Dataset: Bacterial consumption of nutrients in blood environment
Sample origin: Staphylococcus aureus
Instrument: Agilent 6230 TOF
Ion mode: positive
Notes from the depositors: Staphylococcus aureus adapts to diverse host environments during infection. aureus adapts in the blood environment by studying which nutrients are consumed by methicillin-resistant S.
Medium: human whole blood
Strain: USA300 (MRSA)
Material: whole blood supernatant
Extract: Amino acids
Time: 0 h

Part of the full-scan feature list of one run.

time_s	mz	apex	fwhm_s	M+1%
809	420.992	1.6e4	21	-
809	106.951	1.2e4	318	-
809	327.127	1.1e4	26	-
809	192.061	9.3e3	8	-
810	171.088	1.3e4	29	-
810	205.061	1.3e4	6	-
810	249.105	1.2e4	13	-
810	233.085	1.1e4	17	-
810	451.301	8.3e3	15	-
811	316.193	3.1e4	11	35
811	287.092	1.1e4	25	-
811	170.073	9.4e3	13	-
811	238.117	9.3e3	23	-
811	291.113	7.7e3	8	-
812	307.140	9.5e3	17	-
813	235.136	1.4e4	33	-
813	263.178	9.7e3	20	-
813	142.077	7.8e3	13	-
814	182.113	2.0e4	20	-
814	182.069	2.0e4	20	-
814	84.995	1.4e4	13	-
814	257.236	1.3e4	13	-
814	560.653	1.3e4	13	-
815	223.093	1.7e4	17	-
815	158.996	8.9e3	10	-
816	189.060	8.8e3	25	-
816	323.296	7.8e3	11	-
817	249.109	1.4e4	26	-
817	351.177	8.8e3	11	-
818	171.091	1.4e4	14	-
818	285.103	1.1e4	14	-
818	351.181	8.4e3	15	-
818	273.172	8.4e3	14	-
818	507.259	8.2e3	6	-
819	338.518	3.8e4	13	55
819	311.156	1.9e4	14	-
819	248.092	1.3e4	11	-
819	280.184	9.2e3	6	-
819	336.307	8.6e3	8	-
820	149.666	3.0e4	13	-
